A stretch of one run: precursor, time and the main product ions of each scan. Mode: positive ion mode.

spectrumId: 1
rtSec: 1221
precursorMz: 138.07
masses: [82.9833,93.9532,95.0306,95.8800,109.8965,119.8808,123.0458]
heights: [12,10,10,100,27,42,5]

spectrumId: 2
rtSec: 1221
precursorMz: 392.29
masses: [148.8312,150.0405,166.9548,223.1169,224.0425,267.0788,268.1259,278.7796,280.0518,305.0460,329.2801,330.3905,332.1684,346.2071,347.1105,355.9957,360.1041,365.2610,374.1451,375.2021]
heights: [22,17,10,5,5,5,32,6,18,4,9,18,4,10,25,5,7,7,100,22]

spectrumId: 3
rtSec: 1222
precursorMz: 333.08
masses: [251.1643,269.1236,271.1357,273.1761,287.1815,288.1365,297.1454,301.0851,305.0639,314.2495,315.0670]
heights: [6,5,14,10,27,5,15,6,8,19,100]

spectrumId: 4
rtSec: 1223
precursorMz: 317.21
masses: [189.1755,253.2887,257.1602,271.1751,275.1197,281.0933,285.1638,289.1537,299.1565]
heights: [5,4,13,13,10,10,4,5,100]

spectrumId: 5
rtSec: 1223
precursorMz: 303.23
masses: [179.1181,221.1594,239.1537,243.1777,257.1411,257.9898,261.0220,267.1486,275.2648,285.0849,286.1563]
heights: [5,6,4,10,15,5,9,11,6,100,11]

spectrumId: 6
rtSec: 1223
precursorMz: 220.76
masses: [133.1618,136.9082,151.0584,160.0010,161.2006,162.1515,163.0643,163.9841,164.9441,174.0541,175.1545,176.0870,177.1515,178.1199,179.0748,192.0301,192.9456,200.1306,202.0013,203.0120,204.0314,206.0302]
heights: [5,10,7,10,17,5,10,7,8,11,22,20,17,13,29,11,27,4,100,98,14,9]

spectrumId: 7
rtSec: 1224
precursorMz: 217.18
masses: [72.9767,106.9308,110.8963,124.8687,142.9319,145.0279,151.1127,157.0900,159.1161,171.0896,171.9430,173.0639,175.0464,176.0094,185.0324,188.1898,188.9573,199.0311,200.1224,208.1559]
heights: [6,8,11,5,12,13,6,9,8,17,9,12,64,24,10,5,30,100,15,6]

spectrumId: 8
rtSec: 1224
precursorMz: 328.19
masses: [200.1700,214.9905,236.9404,246.1374,253.9400,267.9869,282.0686,283.2862,285.3552,286.1479,292.0796,300.1416,301.2480,306.9194,310.1408,311.0676,314.2310,319.2475]
heights: [100,63,4,7,10,5,17,7,4,9,7,12,9,8,74,17,4,5]

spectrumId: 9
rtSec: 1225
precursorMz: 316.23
masses: [156.0688,239.2825,260.1541,271.1977,274.1874,280.2885,288.2081,298.1030,299.1846]
heights: [7,6,5,6,59,6,7,100,6]

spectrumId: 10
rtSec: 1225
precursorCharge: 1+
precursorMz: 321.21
masses: [247.1297,259.1178,275.0314,285.1805,292.9809,303.1625]
heights: [6,8,14,11,5,100]

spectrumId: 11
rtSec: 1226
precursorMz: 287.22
masses: [227.1309,228.2738,241.2443,243.2527,251.0256,259.1396,269.1602,270.0026]
heights: [10,4,10,4,4,7,100,5]

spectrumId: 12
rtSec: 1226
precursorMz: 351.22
masses: [221.0880,237.2115,277.0443,305.0868,315.1203,333.1296,333.9967]
heights: [25,4,27,20,18,100,12]

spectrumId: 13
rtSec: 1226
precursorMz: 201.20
masses: [70.8809,71.8856,72.9611,84.9430,85.9038,112.0342,122.8540,127.0258,130.1121,131.0410,144.0532,145.0905,155.1396,156.0615,157.1193,158.1507,159.0445,160.0006,169.0662,173.0993,183.1024,183.9811]
heights: [26,41,8,15,19,6,9,9,15,20,7,38,7,9,10,9,100,31,6,36,71,11]

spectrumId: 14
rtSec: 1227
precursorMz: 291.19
masses: [189.2184,229.2546,231.1307,245.1196,247.1264,249.0249,255.1409,260.9894,263.2107,273.0919,274.0697]
heights: [4,4,6,21,12,5,26,4,11,100,9]

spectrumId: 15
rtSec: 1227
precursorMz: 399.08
masses: [182.9548,225.1487,253.3027,271.1554,321.2507,337.2122,339.0824,353.0598,363.3058,367.1070,380.3557,381.1516]
heights: [4,4,15,8,4,5,6,16,6,4,18,100]

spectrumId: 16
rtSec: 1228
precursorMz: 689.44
masses: [253.1229,450.1215,475.1458,491.1150,507.5563,509.5323,519.2808,525.1771,533.4495,546.0461,574.1858,578.8821,584.6718,609.2040,625.2704,627.5090,629.2472,643.2669,645.1269,653.2623,671.3306,672.2563]
heights: [14,9,9,7,12,17,18,11,11,14,7,8,10,10,10,6,10,6,18,33,100,16]

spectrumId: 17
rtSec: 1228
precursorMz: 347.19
masses: [283.2830,286.1352,287.1479,301.1248,303.2971,304.0059,311.1200,315.2439,319.0144,328.0719,329.1187,330.0870,347.1871]
heights: [5,4,6,20,7,4,19,6,6,5,100,6,6]

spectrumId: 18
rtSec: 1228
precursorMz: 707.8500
masses: [243.1571,349.1321,368.3344,383.1304,393.0763,454.2119,517.4299,533.6162,549.3827,587.0048,592.2121,608.7214,645.2345,662.1199,663.3885,664.0267,671.3329,672.1588,676.0737,688.6908,689.2288,690.3730]
heights: [15,17,15,14,17,20,13,30,13,38,17,17,22,12,15,21,17,15,12,38,100,66]

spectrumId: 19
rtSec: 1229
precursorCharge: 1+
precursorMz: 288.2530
masses: [87.9548,105.9978,227.1646,270.1353]
heights: [16,100,48,26]

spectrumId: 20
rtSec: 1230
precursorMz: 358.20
masses: [169.0118,215.0218,231.9886,312.0610,314.0257,339.2233,340.0519,341.1299]
heights: [5,11,13,100,4,8,58,6]

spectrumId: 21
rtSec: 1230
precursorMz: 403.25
masses: [198.9964,257.1040,302.0912,305.1450,339.1534,343.3474,345.1965,357.1470,358.2912,359.3008,367.1497,371.1638,373.9491,375.1611,385.0428,386.2281]
heights: [6,5,5,7,5,8,4,16,8,7,18,7,5,6,100,9]

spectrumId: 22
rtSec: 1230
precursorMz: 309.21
masses: [245.2699,249.2466,251.0623,263.0041,264.2299,273.0670,291.1673,292.1865]
heights: [5,5,5,10,5,16,100,8]

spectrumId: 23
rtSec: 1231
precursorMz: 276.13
masses: [156.0309,181.0945,190.0685,191.8710,202.0063,205.2218,216.1952,220.1823,229.1570,230.0900,231.2368,232.2881,234.2861,247.1887,248.1608,257.2122,258.1274,259.0484,261.0249]
heights: [4,4,5,7,7,6,4,7,17,24,5,9,6,4,10,7,100,11,5]

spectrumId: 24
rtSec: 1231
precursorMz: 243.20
masses: [185.0408,187.1490,197.1031,198.0451,207.1494,215.1357,225.0817,226.1988]
heights: [4,8,5,7,8,10,100,6]

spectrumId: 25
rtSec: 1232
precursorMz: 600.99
masses: [425.1434,455.2012,456.1983,461.2971,469.4024,473.1989,519.2248,537.1392,539.2886,540.5120,541.1498,543.2078,547.3566,555.2179,556.2720,557.3098,565.4441,569.2554,570.2920,582.2434,582.9495,583.5278]
heights: [12,17,11,18,14,25,11,15,28,14,11,17,22,18,23,11,16,11,12,97,100,74]

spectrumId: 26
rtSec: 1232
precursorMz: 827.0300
masses: [273.0944,320.2216,410.3373,436.0857,461.3505,525.7333,533.3365,546.9473,550.3666,631.9672,666.0663,686.3666,710.8656,716.2033,745.6171,746.5366,763.7963,766.4186,781.1196,790.1747,808.1132,809.2205]
heights: [33,24,14,12,22,40,15,17,20,51,28,23,12,18,19,15,29,12,16,20,74,100]

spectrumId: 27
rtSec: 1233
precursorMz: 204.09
masses: [125.9517,137.9775,144.0222,162.1188,167.9643,176.1837,186.0048]
heights: [64,14,4,8,43,5,100]

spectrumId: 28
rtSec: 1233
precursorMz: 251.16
masses: [181.0931,182.0057,191.0336,205.0888,209.1810,223.1270,233.0193,233.9402]
heights: [10,100,7,7,5,4,41,4]

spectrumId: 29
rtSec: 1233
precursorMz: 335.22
masses: [271.2194,273.3204,289.1554,291.2629,299.0661,303.0847,307.2130,317.0525,318.2170]
heights: [9,4,15,8,9,5,6,100,10]

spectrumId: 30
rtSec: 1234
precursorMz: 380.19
masses: [167.0419,208.2571,254.1326,254.9505,270.9969,295.9081,308.0605,309.2899,317.1391,333.7887,334.2968,334.9924,336.1924,337.1956,339.9666,344.2629,345.1263,362.1255,363.1309]
heights: [29,4,8,6,9,5,4,4,62,5,4,24,12,5,4,10,5,100,29]

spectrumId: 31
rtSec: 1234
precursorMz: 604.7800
masses: [386.6665,418.9741,441.2210,445.7470,477.1465,507.4493,514.4726,524.9976,537.1603,541.0820,542.0513,543.4943,545.3129,559.2025,560.1533,561.6025,568.2894,569.1390,572.8620,586.0822,586.9827,595.3427]
heights: [16,18,21,12,22,10,10,25,12,12,12,13,18,36,12,20,34,55,18,100,82,13]

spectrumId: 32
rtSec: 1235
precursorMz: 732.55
masses: [283.9973,351.1444,380.4080,401.1607,445.4909,484.3961,554.1714,567.1479,569.2958,586.5217,605.2344,654.7016,657.6337,669.3080,671.1440,686.8928,688.3508,689.1503,696.6497,699.1509,714.3878,715.1681]
heights: [17,42,15,20,15,15,65,18,36,21,14,18,30,61,32,17,100,15,29,51,57,43]

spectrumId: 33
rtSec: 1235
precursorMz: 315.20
masses: [151.1098,187.1222,217.2552,233.1981,241.0880,255.0487,259.1017,269.1617,273.0059,279.2989,287.1541,297.1511,298.2100]
heights: [5,5,5,5,9,14,5,13,5,8,10,100,9]

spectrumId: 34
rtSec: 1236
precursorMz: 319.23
masses: [235.1207,245.1712,255.2508,257.3154,259.1256,273.1208,275.2281,283.1777,291.0284,301.1503]
heights: [6,4,5,7,6,17,4,12,5,100]

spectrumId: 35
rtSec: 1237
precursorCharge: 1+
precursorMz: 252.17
masses: [181.0056,182.0312,183.0135,234.0608]
heights: [9,100,46,9]

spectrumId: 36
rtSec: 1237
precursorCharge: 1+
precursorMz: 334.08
masses: [144.8826,149.1116,233.1012,272.0378,273.1728,280.2115,287.2288,288.1067,289.1922,290.1705,291.1442,297.2458,298.2249,306.2375,315.0888,316.1510,317.1037]
heights: [7,5,4,11,10,4,10,14,8,8,6,4,4,11,38,100,10]

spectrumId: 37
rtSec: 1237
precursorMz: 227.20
masses: [126.9625,185.0707,191.1530,199.1117,209.0866]
heights: [6,5,100,6,31]

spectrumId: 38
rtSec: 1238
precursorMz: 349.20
masses: [275.2195,288.1413,289.1787,295.0825,303.1365,305.2704,313.1785,317.0985,321.0955,331.1563,332.1554]
heights: [8,4,6,4,15,4,12,7,9,100,5]

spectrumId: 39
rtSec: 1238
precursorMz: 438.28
masses: [153.1113,168.1851,249.1448,327.1854,362.3333,373.8336,374.7193,375.3348,375.9243,377.1131,384.3466,385.2681,391.9967,393.2007,394.1097,395.2122,402.2271,402.8867,406.1447,419.3416,420.1386,421.1991]
heights: [23,7,7,47,6,6,13,10,9,10,6,9,14,56,16,9,10,14,7,11,100,33]

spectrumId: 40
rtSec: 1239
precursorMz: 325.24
masses: [155.0121,197.1250,223.1352,251.2396,268.0625,269.1189,279.0882,281.0461,289.0859,293.1430,307.1900,308.0836]
heights: [34,5,6,13,29,100,6,6,6,4,45,6]

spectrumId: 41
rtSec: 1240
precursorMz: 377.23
masses: [231.1827,264.0931,315.1173,316.3501,331.0990,333.0764,341.2591,358.1912,359.0676,360.0870]
heights: [5,4,5,4,17,7,14,11,100,13]

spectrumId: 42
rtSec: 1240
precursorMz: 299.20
masses: [214.9307,235.1321,239.0795,241.2232,243.1330,253.1842,257.1816,263.1283,271.1767,281.1321,282.0086]
heights: [5,5,13,5,6,18,10,8,17,100,7]

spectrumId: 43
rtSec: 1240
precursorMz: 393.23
masses: [247.2001,248.1809,319.1064,347.1961,349.0820,361.0963,365.2884,374.4552,375.0792,376.1241]
heights: [5,5,6,18,6,8,9,8,100,12]

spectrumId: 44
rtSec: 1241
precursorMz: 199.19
masses: [68.9236,80.9134,81.9811,82.8861,83.9665,93.0291,96.0771,97.0486,97.9662,108.0661,111.0481,114.9900,128.9023,138.9710,143.0600,153.0131,156.9699,158.0466,163.0284,171.0141,181.0867,181.9886]
heights: [17,18,11,16,14,12,8,13,13,10,24,11,9,11,13,9,29,11,12,24,100,16]

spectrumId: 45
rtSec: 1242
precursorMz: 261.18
masses: [98.0114,114.9024,126.1549,128.8285,141.0166,154.1237,179.2271,181.2186,185.1341,197.0601,198.2148,200.9656,203.1340,205.1759,215.1255,216.1431,217.1412,219.0220,225.2384,233.1151,243.0798,243.9553]
heights: [10,12,15,5,6,8,6,6,33,14,30,11,6,10,25,5,11,31,18,17,100,9]

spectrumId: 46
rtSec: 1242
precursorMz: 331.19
masses: [229.1146,233.1285,249.1296,267.1453,271.1541,285.1603,287.2812,289.2253,295.1645,298.9806,303.3102,313.0757,314.2016]
heights: [5,4,5,7,10,18,5,4,14,4,4,100,5]

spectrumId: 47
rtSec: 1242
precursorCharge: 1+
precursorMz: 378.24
masses: [194.0474,203.9972,240.1460,289.1844,300.1550,315.0752,318.0352,331.2147,332.2625,333.2007,334.2719,335.1289,341.2177,342.1950,343.0310,359.0787,360.1514,360.9999,363.8937]
heights: [4,5,5,8,9,23,14,5,7,36,5,10,6,20,7,36,100,45,7]

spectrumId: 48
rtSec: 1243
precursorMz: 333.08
masses: [205.0991,231.1356,269.2725,271.1858,272.2358,277.1849,287.1672,287.9780,289.0776,297.0569,301.0312,305.0695,314.2982,315.0780]
heights: [6,5,5,12,6,6,30,9,9,14,8,12,28,100]

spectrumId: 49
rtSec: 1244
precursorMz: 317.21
masses: [157.1278,161.0224,189.0308,199.0685,229.2403,239.1154,243.0805,253.2502,255.1469,257.1706,271.2596,273.0777,275.3106,281.1580,289.1275,299.0520,300.2159]
heights: [4,4,6,4,5,7,6,9,6,10,18,6,9,19,10,100,7]

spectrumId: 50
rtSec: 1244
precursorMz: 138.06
masses: [95.0028,95.8792,96.8585,109.8689,120.0891,120.9693]
heights: [8,100,47,30,21,31]

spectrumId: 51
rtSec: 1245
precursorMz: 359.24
masses: [185.0914,216.9827,253.2852,281.1543,295.1695,297.0920,299.1126,300.1600,301.2169,313.1679,315.0931,316.1733,323.0821,327.0559,340.1108,341.0909,342.1400]
heights: [6,4,6,7,5,4,14,5,6,10,12,5,16,7,6,100,24]

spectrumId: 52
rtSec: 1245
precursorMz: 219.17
masses: [201.0733,203.1257]
heights: [10,100]

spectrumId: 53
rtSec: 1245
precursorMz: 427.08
masses: [129.0022,234.1219,267.2099,269.0141,281.2749,300.0901,327.1010,363.1798,367.2524,368.0574,368.8731,370.8777,373.0591,381.2246,382.2107,383.0571,391.1100,395.1456,399.1653,408.3381,409.1167,417.4322]
heights: [8,5,5,18,7,6,5,9,8,6,5,26,7,17,11,20,16,6,8,43,100,8]

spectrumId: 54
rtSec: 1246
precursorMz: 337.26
masses: [102.9988,175.0897,255.3062,273.2252,275.0347,277.1888,291.2839,293.1095,301.1379,305.0745,307.2038,319.0981,320.1343]
heights: [6,8,4,4,5,7,10,5,10,5,5,100,14]

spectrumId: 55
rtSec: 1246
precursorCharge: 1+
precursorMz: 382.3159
masses: [175.0076,226.2263,265.7552,283.1966,301.1789,320.2787,322.3399,324.1605,336.1288,337.0835,338.0625,340.7430,344.2068,346.2195,347.1259,350.2690,364.0373,365.0976,369.9303]
heights: [44,8,5,5,6,6,8,7,20,14,13,10,5,19,8,5,100,23,7]

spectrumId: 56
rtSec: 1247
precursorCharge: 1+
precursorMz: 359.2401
masses: [185.0872,232.0480,248.2209,257.1140,259.1827,282.0902,286.2141,300.1867,300.8184,312.2569,314.2007,315.1910,316.2670,323.1584,324.2663,328.0933,332.1569,340.9950,342.0539,342.9895,345.1686,351.2111]
heights: [5,5,7,5,5,7,6,6,8,6,8,17,21,7,6,6,14,9,100,27,5,5]

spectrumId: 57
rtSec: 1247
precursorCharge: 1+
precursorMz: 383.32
masses: [174.9763,175.9228,245.0236,299.0366,309.1624,323.1940,325.2867,327.1985,336.9264,338.0812,339.1975,339.8820,340.9716,347.0941,351.1458,355.3148,365.1161,366.1745,374.2381]
heights: [11,14,4,5,5,7,8,8,15,13,13,6,6,26,5,8,100,11,4]

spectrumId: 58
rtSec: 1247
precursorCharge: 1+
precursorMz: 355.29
masses: [102.9758,104.0612,174.9508,176.0802,295.0943,309.1612,310.1187,311.0985,311.9852,313.1709,319.1624,324.0627,327.2519,337.0760,337.9848]
heights: [46,16,81,46,4,8,5,10,5,10,9,4,5,100,37]

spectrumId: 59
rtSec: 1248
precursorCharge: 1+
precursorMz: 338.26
masses: [160.0266,174.1803,175.1575,176.0820,274.1624,278.0799,279.3100,292.1843,293.2048,294.2034,296.1985,302.1753,303.3791,310.2298,320.1208,321.0521]
heights: [5,5,4,5,9,11,13,18,17,10,6,10,5,7,100,33]

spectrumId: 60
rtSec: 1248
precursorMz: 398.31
masses: [172.1008,175.0250,212.8936,240.8160,253.1759,254.2759,268.0939,328.8371,334.1999,335.1149,336.0007,336.8183,340.3141,352.2269,352.9979,354.1868,361.8745,363.3664,366.1546,380.0249,380.9872,384.1455]
heights: [6,23,7,5,4,5,4,5,4,9,15,94,5,19,7,35,6,7,7,100,23,4]

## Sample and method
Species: Ircinia campana
Instrument: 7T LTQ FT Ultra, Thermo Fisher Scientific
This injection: material: seawater dissolved organic matter extract; setting: near-shore hard bottom reef; treatment: inhalant reef water; method: reverse phase LC, positive ESI, FT-ICR
Project: MetaboLights MTBLS281 - GNPS Sponge exhalent seawater contains a unique chemical profile of dissolved organic matter
